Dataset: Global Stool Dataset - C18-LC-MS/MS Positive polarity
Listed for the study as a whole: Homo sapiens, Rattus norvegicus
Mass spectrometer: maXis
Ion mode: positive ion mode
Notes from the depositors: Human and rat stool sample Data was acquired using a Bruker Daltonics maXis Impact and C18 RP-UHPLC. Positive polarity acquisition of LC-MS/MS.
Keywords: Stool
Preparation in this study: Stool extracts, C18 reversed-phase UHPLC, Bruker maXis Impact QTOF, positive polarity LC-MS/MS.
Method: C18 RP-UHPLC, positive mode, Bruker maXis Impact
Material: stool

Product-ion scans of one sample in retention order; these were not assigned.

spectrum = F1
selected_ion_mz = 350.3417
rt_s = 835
ProductMz	Intensity
131.9567	97
138.0933	75
140.1072	80
147.0783	83
149.0583	76
178.1570	83
179.1464	76
207.1666	84
325.2462	89
350.3420	1000
//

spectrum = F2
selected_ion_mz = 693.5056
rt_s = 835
ProductMz	Intensity
119.0825	124
244.1709	141
321.2365	347
357.2805	150
396.2615	177
591.3969	121
690.4850	162
690.5266	152
691.5020	176
693.5057	1000
//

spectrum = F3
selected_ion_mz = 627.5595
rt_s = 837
ProductMz	Intensity
352.3355	55
370.1483	46
459.2790	55
461.8342	52
568.7915	49
624.3860	61
625.3839	54
625.4603	50
625.4902	114
627.5599	1000
//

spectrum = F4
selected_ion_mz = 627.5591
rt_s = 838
ProductMz	Intensity
279.1465	60
328.2977	71
349.2688	64
462.2911	67
484.1125	77
624.3820	76
625.3801	94
625.4786	159
625.5336	89
627.5607	1000
//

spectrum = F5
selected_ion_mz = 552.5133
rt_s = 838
ProductMz	Intensity
142.9395	178
144.9429	76
163.1087	80
342.3089	106
385.1932	91
478.4306	78
534.5013	213
549.9590	86
550.6299	86
552.5111	1000
//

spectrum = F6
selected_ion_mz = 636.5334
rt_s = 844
ProductMz	Intensity
135.1172	148
219.1744	102
338.3141	138
576.5127	104
578.4865	183
579.4937	171
618.5115	119
633.5240	127
634.5179	124
636.5341	1000
//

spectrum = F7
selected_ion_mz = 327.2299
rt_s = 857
ProductMz	Intensity
186.2201	151
187.2220	107
210.8797	89
215.8891	94
233.9003	165
235.8969	78
240.8724	92
245.8828	80
325.2150	91
327.2283	1000
//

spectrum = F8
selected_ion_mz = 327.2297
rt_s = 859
ProductMz	Intensity
192.8737	131
210.8816	124
215.8908	151
220.8705	118
233.9000	152
235.8956	96
261.8900	108
294.2575	80
325.2118	221
327.2286	1000
//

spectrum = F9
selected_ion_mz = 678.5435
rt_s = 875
ProductMz	Intensity
279.0905	73
318.3221	64
401.2620	234
435.2864	77
585.0723	77
601.7870	78
603.3289	72
660.5298	217
676.5284	257
678.5443	1000
//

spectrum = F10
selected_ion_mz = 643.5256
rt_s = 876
ProductMz	Intensity
144.8475	114
305.2592	96
321.2397	104
322.2433	105
363.2534	277
365.2636	257
409.2780	123
419.3561	116
641.5137	1000
643.5262	798
//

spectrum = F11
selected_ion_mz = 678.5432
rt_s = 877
ProductMz	Intensity
106.0691	57
224.1760	61
382.3094	59
400.7614	65
401.2707	65
447.2806	59
660.5396	124
661.5333	120
676.5189	77
678.5466	1000
//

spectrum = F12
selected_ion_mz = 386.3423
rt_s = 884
ProductMz	Intensity
121.0953	107
191.1115	104
200.0706	106
201.1319	123
214.0640	121
238.0938	107
259.8841	114
265.2565	106
383.3276	104
386.3400	1000
//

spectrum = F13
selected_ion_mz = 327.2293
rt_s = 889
ProductMz	Intensity
118.9652	122
215.8881	124
216.8885	138
233.9006	158
243.8842	192
245.8783	128
252.9159	153
261.8922	140
325.2119	198
327.2272	1000
//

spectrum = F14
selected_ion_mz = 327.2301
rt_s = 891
ProductMz	Intensity
116.9737	162
210.8820	269
215.8887	296
228.8986	144
233.8976	272
235.9013	166
243.8859	206
252.9172	144
261.8955	125
327.2304	1000
//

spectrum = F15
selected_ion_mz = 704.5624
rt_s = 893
ProductMz	Intensity
155.0694	53
345.3025	50
351.2021	49
409.2744	53
554.3556	52
563.1984	52
661.5704	66
663.5557	113
675.4568	52
704.5599	1000
//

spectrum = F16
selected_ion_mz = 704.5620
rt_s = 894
ProductMz	Intensity
109.0977	40
435.2903	40
467.8258	37
634.0495	41
635.4768	45
662.5482	47
663.5634	40
692.4756	37
701.3676	36
704.5610	1000
//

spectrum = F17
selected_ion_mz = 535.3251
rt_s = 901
ProductMz	Intensity
128.9646	120
131.0020	138
172.9978	136
192.9709	142
218.1080	122
271.1420	118
280.1411	117
298.1748	136
533.3782	184
535.3290	1000
//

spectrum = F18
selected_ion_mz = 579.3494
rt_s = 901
ProductMz	Intensity
137.0514	206
140.1120	116
206.1269	116
279.0775	150
539.0467	118
576.4297	134
576.5126	166
577.0473	136
577.4103	131
579.3527	1000
//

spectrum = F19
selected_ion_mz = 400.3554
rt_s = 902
ProductMz	Intensity
172.1339	148
172.9899	92
267.0758	94
287.1206	95
346.1784	99
357.2007	88
384.3364	92
398.3444	152
398.3819	121
400.3585	1000
//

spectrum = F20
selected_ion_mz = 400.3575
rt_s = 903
ProductMz	Intensity
161.9712	104
163.1090	87
172.1280	128
186.1051	90
231.1702	83
273.1421	98
284.2560	85
398.2329	93
398.3394	126
400.3554	1000
//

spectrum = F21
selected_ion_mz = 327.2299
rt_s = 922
ProductMz	Intensity
204.8653	166
212.8800	170
215.8893	292
220.8668	387
233.8981	288
235.9031	163
245.8798	262
261.9007	154
325.2141	188
327.2289	1000
//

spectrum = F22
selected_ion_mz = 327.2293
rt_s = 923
ProductMz	Intensity
215.8932	502
217.8837	306
222.8616	310
230.8749	224
233.8951	254
235.8979	256
238.8801	517
263.8895	190
325.2103	258
327.2300	1000
//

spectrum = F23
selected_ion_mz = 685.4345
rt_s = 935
ProductMz	Intensity
290.0646	98
466.3304	102
496.8259	95
574.8901	104
600.0617	97
629.3931	132
656.4258	93
683.4447	104
683.5438	102
685.4341	1000
//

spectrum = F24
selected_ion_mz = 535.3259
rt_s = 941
ProductMz	Intensity
137.1349	123
175.0189	203
195.0221	119
199.0678	123
245.2498	112
305.1722	121
335.2739	112
355.1443	112
449.2204	117
535.3245	1000
//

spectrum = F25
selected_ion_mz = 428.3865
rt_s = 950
ProductMz	Intensity
105.0704	62
142.9944	71
149.0979	69
205.0063	62
216.0397	62
285.1058	67
386.8059	62
412.3496	62
425.2826	83
428.3885	1000
//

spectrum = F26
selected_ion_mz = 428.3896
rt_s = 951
ProductMz	Intensity
51.9548	58
130.1544	58
145.0794	61
163.0731	65
207.0921	61
229.8389	63
237.0485	63
360.9588	60
364.1646	57
428.3882	1000
//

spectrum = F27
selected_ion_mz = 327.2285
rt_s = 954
ProductMz	Intensity
210.8805	142
212.8823	171
215.8909	218
216.8914	171
230.8868	121
233.9004	189
235.8938	202
238.8756	119
245.8828	120
327.2305	1000
//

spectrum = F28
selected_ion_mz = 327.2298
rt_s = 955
ProductMz	Intensity
210.8859	165
215.8888	152
220.8688	138
228.8908	99
230.8596	113
233.9010	159
235.8913	124
245.8829	99
261.8923	146
327.2292	1000
//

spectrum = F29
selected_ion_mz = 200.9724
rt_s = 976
ProductMz	Intensity
96.9376	1000
97.9425	193
113.9402	252
114.9471	714
132.9583	232
135.9687	222
137.9647	535
141.9333	386
159.9466	232
177.9543	206
//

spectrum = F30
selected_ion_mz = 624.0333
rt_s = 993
ProductMz	Intensity
393.9713	34
475.9936	41
477.9878	62
540.0061	133
558.0155	43
622.0290	1000
//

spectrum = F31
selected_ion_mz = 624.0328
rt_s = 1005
ProductMz	Intensity
393.9698	42
475.9920	40
477.9898	61
540.0052	149
558.0167	46
622.0286	1000
//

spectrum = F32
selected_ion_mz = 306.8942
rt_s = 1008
ProductMz	Intensity
127.8649	297
172.8611	1000
173.8697	434
190.8719	578
200.8718	342
208.8829	751
218.8654	320
226.8934	306
264.8723	320
282.8847	199
//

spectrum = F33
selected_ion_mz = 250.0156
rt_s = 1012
ProductMz	Intensity
91.0539	290
97.9929	216
113.9635	154
115.9594	1000
131.9730	155
133.9704	858
146.9911	193
155.9744	178
175.9955	166
180.9184	212
//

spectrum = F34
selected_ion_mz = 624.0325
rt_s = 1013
ProductMz	Intensity
393.9706	33
475.9935	36
477.9892	69
540.0056	123
558.0153	47
622.0293	1000
//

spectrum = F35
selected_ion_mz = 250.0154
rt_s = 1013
ProductMz	Intensity
113.9644	179
115.9588	1000
116.9649	138
117.9584	151
133.9691	511
141.9597	109
151.0125	113
151.9804	167
153.9643	127
198.9342	116
//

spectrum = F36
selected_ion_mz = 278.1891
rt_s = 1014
ProductMz	Intensity
149.0240	1000
151.0189	219
152.9480	257
166.0190	214
171.8688	178
186.1276	243
191.8783	293
201.1453	187
249.1474	367
278.1907	426
//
